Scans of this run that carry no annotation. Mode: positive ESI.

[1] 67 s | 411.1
mass	Rel. Int.
134.5	67
160.0	221
217.0	1000
218.0	276
219.0	59
235.1	62
260.9	78
288.2	60
335.2	62
365.9	59

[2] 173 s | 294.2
mass	Rel. Int.
113.0	96
140.1	347
167.1	129
168.1	121
181.0	367
182.1	123
192.9	85
223.1	771
283.8	105
294.2	1000

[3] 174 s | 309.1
mass	Rel. Int.
144.1	53
168.1	51
181.1	79
199.1	1000
200.1	86
215.1	53
217.1	105
264.9	41
293.1	249
309.1	98

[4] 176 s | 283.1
mass	Rel. Int.
181.1	57
196.1	117
207.0	67
210.1	92
237.1	1000
238.1	114
265.1	694
266.1	101
283.1	804
283.2	66

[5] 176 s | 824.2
mass	Rel. Int.
231.0	138
300.0	119
306.2	108
316.1	130
362.1	289
390.1	108
463.1	1000
464.1	363
465.1	231
824.1	209

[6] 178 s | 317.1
mass	Rel. Int.
102.0	53
143.0	47
172.0	48
238.0	63
249.1	50
254.8	54
258.0	48
279.1	52
315.1	171
317.1	1000

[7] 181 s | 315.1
mass	Rel. Int.
226.1	147
239.1	218
240.1	145
254.1	487
254.1	202
256.1	238
268.1	193
270.1	1000
271.1	187
315.1	876

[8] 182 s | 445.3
mass	Rel. Int.
140.1	90
152.1	105
221.1	88
234.2	675
251.2	156
252.0	94
304.1	207
400.0	150
428.2	107
445.3	1000

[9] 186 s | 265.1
mass	Rel. Int.
166.1	82
167.1	82
178.1	74
194.1	126
196.1	1000
222.0	77
224.1	216
250.1	330
251.1	88
263.1	93

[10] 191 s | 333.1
mass	Rel. Int.
189.1	156
208.1	253
235.1	111
236.1	118
240.9	138
275.1	190
291.1	1000
292.1	265
293.1	163
333.1	996

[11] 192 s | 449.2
mass	Rel. Int.
154.9	43
174.9	48
205.1	31
222.1	43
255.1	48
295.8	34
350.8	33
407.2	38
449.2	1000

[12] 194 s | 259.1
mass	Rel. Int.
129.1	64
161.0	100
162.0	68
165.2	59
186.1	59
201.1	101
224.9	65
235.2	64
259.1	1000
259.1	57

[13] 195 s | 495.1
mass	Rel. Int.
130.1	67
249.1	37
257.1	44
259.1	1000
260.1	228
261.0	37
267.2	36
291.1	246
292.1	41
333.1	82

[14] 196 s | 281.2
mass	Rel. Int.
97.1	46
193.1	221
208.1	116
223.1	51
225.0	48
228.0	53
236.1	84
251.1	45
279.2	56
281.2	1000

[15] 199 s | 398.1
mass	Rel. Int.
149.0	26
165.1	26
188.0	32
247.1	41
279.1	23
285.0	27
303.9	23
371.2	25
377.0	26
398.1	1000

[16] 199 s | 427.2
mass	Rel. Int.
136.0	103
155.1	113
166.1	149
177.0	235
208.1	260
209.1	116
249.2	81
251.2	105
425.2	164
427.2	1000

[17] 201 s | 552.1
mass	Rel. Int.
150.0	322
178.0	484
196.0	184
206.0	248
235.0	457
279.0	199
404.0	1000
405.1	193
422.1	287
552.1	386

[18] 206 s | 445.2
mass	Rel. Int.
246.1	85
276.9	72
388.1	163
395.8	78
399.1	335
401.1	135
417.2	285
419.1	122
429.1	85
445.1	1000

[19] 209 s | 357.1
mass	Rel. Int.
168.1	91
239.1	240
240.1	294
254.1	532
256.1	270
270.1	516
271.1	113
296.1	134
301.1	131
357.1	1000

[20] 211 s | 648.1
mass	Rel. Int.
55.4	104
142.8	110
148.0	108
179.0	122
343.0	108
450.1	149
476.1	124
580.1	1000
581.1	299
582.1	106

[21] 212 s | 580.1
mass	Rel. Int.
222.0	35
232.0	43
249.0	116
266.0	38
281.0	36
343.0	76
418.0	48
450.1	125
476.1	39
580.1	1000

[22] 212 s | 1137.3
mass	Rel. Int.
340.1	31
374.0	91
418.0	37
450.0	139
451.1	31
452.1	33
476.1	49
580.1	1000
581.1	211
582.1	115

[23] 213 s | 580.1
mass	Rel. Int.
148.0	97
218.1	74
232.0	86
281.0	77
291.1	86
343.0	84
345.7	96
450.1	300
476.1	78
580.1	1000

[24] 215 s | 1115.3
mass	Rel. Int.
167.0	120
193.0	115
241.0	217
410.1	193
411.1	153
428.1	121
558.1	1000
559.1	184
560.1	187
580.1	111

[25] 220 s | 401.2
mass	Rel. Int.
197.1	113
225.1	133
241.1	170
267.1	106
267.1	80
269.1	98
283.1	293
297.2	91
345.1	169
401.2	1000

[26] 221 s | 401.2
mass	Rel. Int.
197.1	214
214.1	80
224.1	78
241.1	187
255.1	135
282.1	87
283.1	125
297.2	135
325.2	78
401.2	1000

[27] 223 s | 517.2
mass	Rel. Int.
221.1	174
438.1	166
439.1	462
440.1	143
456.1	201
482.1	400
483.1	203
500.1	1000
501.1	420
517.2	995

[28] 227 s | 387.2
mass	Rel. Int.
211.1	54
227.1	33
255.1	75
270.1	125
271.1	38
286.1	81
287.1	37
331.1	153
332.1	53
387.2	1000

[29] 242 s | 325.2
mass	Rel. Int.
223.1	22
225.1	74
226.1	26
233.1	29
234.1	24
251.1	38
269.1	809
270.1	66
271.1	24
325.2	1000

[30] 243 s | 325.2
mass	Rel. Int.
159.0	10
223.1	18
225.1	58
233.1	15
251.1	16
269.1	472
270.1	77
325.2	1000

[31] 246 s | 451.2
mass	Rel. Int.
240.1	94
254.1	262
271.1	123
296.2	217
313.2	109
371.2	214
372.2	1000
373.2	180
374.2	162
451.2	267

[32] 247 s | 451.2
mass	Rel. Int.
240.1	81
254.1	211
255.1	76
271.1	136
296.2	176
313.2	92
371.2	77
372.2	1000
373.2	272
451.2	71

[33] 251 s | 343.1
mass	Rel. Int.
253.1	88
254.1	116
267.1	98
268.1	149
270.1	171
282.1	75
284.1	359
285.1	79
298.1	223
343.1	1000

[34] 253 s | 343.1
mass	Rel. Int.
236.1	107
240.1	102
254.1	99
268.1	128
270.1	279
282.1	182
284.1	413
286.1	114
298.1	292
343.1	1000

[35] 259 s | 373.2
mass	Rel. Int.
241.1	470
255.1	679
256.1	149
267.1	104
269.1	62
297.2	173
299.1	99
335.2	258
353.2	120
373.2	1000

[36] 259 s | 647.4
mass	Rel. Int.
194.9	24
335.2	1000
336.2	283
337.2	41
338.2	42
353.2	402
354.2	104
647.4	43

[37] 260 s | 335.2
mass	Rel. Int.
125.4	31
154.0	35
176.8	57
258.0	33
270.2	49
277.2	35
335.2	1000
335.3	46
335.4	36
335.5	27

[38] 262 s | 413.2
mass	Rel. Int.
94.8	111
101.0	355
157.1	88
264.1	115
335.2	1000
336.2	222
353.2	304
353.2	101
390.2	96
413.3	113

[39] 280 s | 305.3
mass	Rel. Int.
161.1	100
173.1	103
199.1	118
227.2	103
229.2	162
269.2	218
270.2	137
288.2	120
305.2	109
305.2	1000

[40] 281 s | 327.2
mass	Rel. Int.
129.1	69
152.2	66
160.0	77
213.2	67
269.2	118
270.2	83
285.1	66
287.2	453
288.2	180
327.2	1000

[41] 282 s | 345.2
mass	Rel. Int.
159.1	52
161.1	55
187.1	47
229.2	69
230.2	57
269.2	145
287.2	73
305.2	1000
306.3	160
327.2	62

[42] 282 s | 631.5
mass	Rel. Int.
112.6	28
261.4	27
292.2	32
327.2	1000
328.2	327
329.2	50
345.2	569
346.2	156
347.2	54
631.5	64

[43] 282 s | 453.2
mass	Rel. Int.
157.1	62
160.1	54
236.9	66
243.0	63
317.0	53
325.2	58
431.2	54
450.2	76
451.2	55
453.2	1000

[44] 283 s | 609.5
mass	Rel. Int.
189.2	72
199.2	66
229.2	84
269.2	204
270.2	88
287.2	432
288.2	96
305.2	1000
306.3	279
307.3	82

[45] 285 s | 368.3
mass	Rel. Int.
92.1	50
254.7	52
310.3	51
313.5	57
327.2	1000
327.8	57
328.2	216
345.2	475
347.2	50
368.2	57

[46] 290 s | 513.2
mass	Rel. Int.
64.8	45
136.1	57
216.9	45
217.0	46
236.1	52
275.1	151
279.0	43
380.8	57
438.2	45
513.2	1000

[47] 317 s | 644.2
mass	Rel. Int.
167.0	174
183.0	149
210.0	167
468.1	226
496.1	1000
497.1	318
498.1	160
514.1	331
515.1	157
644.2	363

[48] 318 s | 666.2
mass	Rel. Int.
212.4	53
221.0	54
232.0	69
235.0	59
249.0	259
251.0	64
290.0	56
309.1	57
335.0	243
666.1	1000

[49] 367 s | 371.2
mass	Rel. Int.
239.1	98
254.1	180
270.1	259
271.1	80
271.1	97
277.5	80
284.1	216
326.1	97
335.1	153
371.2	1000

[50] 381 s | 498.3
mass	Rel. Int.
130.1	63
143.1	68
208.1	132
234.1	568
235.1	111
412.0	64
417.2	68
429.6	76
498.3	1000
498.4	65

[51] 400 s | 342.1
mass	Rel. Int.
202.1	78
225.4	76
226.1	125
265.9	71
270.1	183
271.1	80
299.2	73
314.6	234
315.1	112
342.1	1000

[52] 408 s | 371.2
mass	Rel. Int.
256.1	35
269.1	31
270.1	47
283.1	28
284.1	39
315.1	55
343.1	239
343.6	100
344.1	28
371.2	1000

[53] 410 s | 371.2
mass	Rel. Int.
256.1	46
270.1	106
271.1	35
283.1	37
286.1	37
315.1	89
343.1	150
343.6	111
371.2	1000
371.3	34

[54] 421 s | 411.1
mass	Rel. Int.
85.5	35
135.0	50
204.0	38
266.5	40
301.1	25
324.1	40
371.2	87
405.2	30
411.1	1000
411.2	35

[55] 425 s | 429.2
mass	Rel. Int.
90.5	85
192.9	95
208.9	97
212.1	89
226.1	83
253.1	82
272.1	77
317.1	291
373.1	172
429.2	1000

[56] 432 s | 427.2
mass	Rel. Int.
135.0	21
154.9	18
166.1	18
188.9	18
210.1	17
263.1	19
328.2	16
345.2	17
404.3	22
427.2	1000

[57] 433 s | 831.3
mass	Rel. Int.
427.2	1000
428.2	273
429.2	326
430.2	96
431.1	31

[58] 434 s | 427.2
mass	Rel. Int.
222.9	23
279.1	22
288.9	32
322.9	31
330.8	23
340.4	22
381.9	31
409.2	24
421.1	22
427.2	1000

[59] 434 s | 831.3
mass	Rel. Int.
103.3	42
159.0	43
186.6	39
427.2	1000
428.2	487
429.2	400
430.2	120
633.7	51
789.9	41
800.2	46

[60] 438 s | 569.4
mass	Rel. Int.
134.1	79
196.0	74
208.1	168
222.1	125
226.9	101
291.1	74
360.8	75
374.3	79
469.3	79
569.4	1000

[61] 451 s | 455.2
mass	Rel. Int.
96.1	53
220.0	51
220.9	56
254.9	48
289.5	50
392.0	55
392.2	61
435.3	55
450.9	58
455.2	1000

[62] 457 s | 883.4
mass	Rel. Int.
235.1	39
273.2	42
401.0	43
453.2	1000
454.2	323
455.2	330
456.2	158
700.8	44
763.4	37
810.9	41

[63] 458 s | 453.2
mass	Rel. Int.
271.8	61
338.6	51
388.3	70
426.1	63
430.7	60
451.4	82
453.2	1000
453.3	50

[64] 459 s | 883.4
mass	Rel. Int.
150.0	27
169.0	31
243.9	27
362.9	29
453.2	1000
454.2	281
455.2	233
456.2	79
588.8	31
793.2	32

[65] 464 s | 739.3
mass	Rel. Int.
251.1	118
254.1	172
265.1	139
462.2	123
503.2	92
521.2	98
578.2	88
665.2	93
692.3	92
739.3	1000

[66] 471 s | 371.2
mass	Rel. Int.
212.1	100
241.1	128
255.1	118
270.1	164
284.1	169
285.1	191
320.1	125
321.6	100
349.2	144
371.2	1000

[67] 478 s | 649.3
mass	Rel. Int.
159.0	63
192.1	66
193.1	164
194.1	66
198.8	60
208.1	801
209.1	154
227.0	102
236.1	317
649.3	1000

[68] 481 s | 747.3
mass	Rel. Int.
253.1	58
262.1	52
284.1	68
362.9	51
480.0	55
591.2	51
592.2	60
691.2	266
692.2	68
747.3	1000

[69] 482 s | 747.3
mass	Rel. Int.
237.1	33
237.5	39
284.1	31
393.1	31
482.0	33
591.2	60
592.2	101
691.2	277
692.2	126
747.3	1000

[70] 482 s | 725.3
mass	Rel. Int.
239.1	138
240.1	219
252.1	149
253.1	152
254.1	268
284.1	423
340.2	123
593.2	132
722.5	132
725.3	1000

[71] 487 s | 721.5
mass	Rel. Int.
226.9	330
238.1	335
240.1	557
270.1	439
282.1	316
284.1	1000
340.2	260
593.2	557
649.3	363
721.5	283

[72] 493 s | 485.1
mass	Rel. Int.
133.0	24
227.0	48
322.9	28
415.2	24
420.2	29
463.8	24
468.3	24
482.3	28
482.8	29
485.1	1000

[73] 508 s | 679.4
mass	Rel. Int.
151.0	171
153.0	98
194.1	193
195.1	145
196.1	108
208.1	180
227.0	102
269.0	73
677.5	87
679.4	1000

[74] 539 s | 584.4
mass	Rel. Int.
200.9	87
344.8	103
447.9	89
573.4	206
574.4	97
581.2	87
581.9	105
582.3	122
582.4	175
584.4	1000

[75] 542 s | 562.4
mass	Rel. Int.
232.1	73
244.0	77
424.9	74
430.9	76
559.4	198
559.5	82
559.9	109
560.4	138
562.4	1000
562.7	88

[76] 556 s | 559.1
mass	Rel. Int.
236.2	25
288.9	22
301.2	27
327.1	20
512.8	22
525.4	23
556.4	20
557.1	20
559.1	1000
559.4	57

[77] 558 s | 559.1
mass	Rel. Int.
55.0	53
201.0	94
266.1	46
316.1	46
321.6	51
420.9	54
427.2	53
505.1	48
559.1	1000
559.2	54

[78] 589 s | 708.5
mass	Rel. Int.
159.0	154
216.9	103
226.9	244
229.0	96
430.9	136
432.9	96
654.8	115
705.3	96
705.5	115
708.5	1000

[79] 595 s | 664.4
mass	Rel. Int.
227.0	328
380.3	73
468.4	80
621.9	80
661.4	83
661.4	110
662.0	151
662.5	193
664.3	100
664.4	1000

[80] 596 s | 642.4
mass	Rel. Int.
158.7	51
171.0	48
227.0	77
234.9	49
362.9	51
446.3	48
639.9	89
640.4	98
642.4	1000
642.6	53

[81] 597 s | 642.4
mass	Rel. Int.
226.9	99
358.3	51
371.2	49
551.8	44
619.9	54
631.5	45
640.0	105
640.5	95
642.1	54
642.4	1000

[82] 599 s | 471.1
mass	Rel. Int.
90.6	49
116.1	221
172.1	242
173.1	55
217.1	50
268.0	79
373.7	67
469.3	64
471.1	1000
471.3	89

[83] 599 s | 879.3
mass	Rel. Int.
172.1	435
173.1	109
227.0	84
370.0	74
471.0	74
471.1	1000
472.1	153
473.1	764
474.1	166
475.1	122

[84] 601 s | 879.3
mass	Rel. Int.
172.1	171
227.0	84
268.0	109
270.0	85
471.1	1000
472.1	326
473.1	624
474.1	214
475.1	155
599.0	83

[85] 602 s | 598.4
mass	Rel. Int.
159.0	62
226.9	78
276.2	53
288.9	52
498.9	59
587.9	62
595.9	51
596.4	62
598.3	49
598.4	1000

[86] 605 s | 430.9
mass	Rel. Int.
159.0	250
195.0	68
227.0	1000
228.0	65
229.0	74
233.1	65
363.9	70
428.3	74
431.2	106
431.3	57

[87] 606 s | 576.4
mass	Rel. Int.
200.2	90
216.9	76
226.9	136
230.9	79
254.6	86
380.3	78
565.4	109
576.4	1000
576.5	85
576.7	81

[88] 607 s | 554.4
mass	Rel. Int.
206.1	63
227.0	170
276.1	68
420.9	68
519.3	73
543.4	70
551.9	85
552.3	70
552.4	98
554.4	1000

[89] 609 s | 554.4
mass	Rel. Int.
133.1	43
155.2	37
216.9	34
226.9	60
232.6	34
486.0	47
528.0	37
543.9	74
552.4	34
554.4	1000

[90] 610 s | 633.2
mass	Rel. Int.
159.0	37
227.0	168
294.9	29
362.9	138
430.9	100
566.9	22
598.4	27
631.5	23
633.1	1000
633.4	61

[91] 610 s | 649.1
mass	Rel. Int.
122.8	113
159.0	117
227.0	156
267.0	81
320.3	85
430.9	77
467.8	83
510.0	75
647.4	119
649.1	1000

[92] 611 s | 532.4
mass	Rel. Int.
159.0	94
166.1	111
226.9	218
242.9	84
395.7	92
456.9	90
484.7	84
530.4	121
532.4	1000
532.8	144

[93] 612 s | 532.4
mass	Rel. Int.
210.1	32
227.0	43
254.1	35
268.9	37
465.2	63
521.9	33
522.4	48
527.4	34
530.4	44
532.4	1000

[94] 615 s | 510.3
mass	Rel. Int.
169.2	83
210.6	76
227.0	76
232.1	79
306.9	129
373.2	102
376.9	81
471.1	153
499.4	91
510.3	1000

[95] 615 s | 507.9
mass	Rel. Int.
227.0	598
233.1	622
301.2	537
363.2	671
371.2	537
385.4	573
473.0	561
499.3	1000
499.9	780
507.9	951

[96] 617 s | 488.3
mass	Rel. Int.
53.7	44
216.9	39
227.0	73
276.2	42
351.7	41
352.9	54
430.9	41
485.8	41
485.9	65
488.3	1000

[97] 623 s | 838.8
mass	Rel. Int.
159.0	239
227.0	1000
362.9	234
430.9	412
498.9	124
566.9	384
567.9	130
634.9	303
702.9	232
770.8	117

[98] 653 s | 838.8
mass	Rel. Int.
159.0	101
227.0	1000
362.9	276
430.9	597
431.9	116
498.9	144
566.9	475
634.9	365
702.9	379
770.8	207

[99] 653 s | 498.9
mass	Rel. Int.
50.8	51
159.0	101
160.0	46
227.0	1000
228.0	52
231.0	61
235.1	56
294.9	50
362.9	200
497.3	53

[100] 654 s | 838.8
mass	Rel. Int.
159.0	136
227.0	1000
430.9	312
498.9	202
566.9	559
567.9	179
634.9	191
702.9	338
703.9	127
770.8	215

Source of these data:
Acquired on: maXis
Preparation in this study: Compounds in DMSO at 10 mM, pooled from plate wells, analysed by LC-MS/MS on a maXis qTOF.
Source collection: NIH clinical collection plate
Material: pooled drug library compounds in DMSO
Extract: DMSO
Run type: standard
Dataset: FDA(Selleckchemicals) NIHcollectionIandII
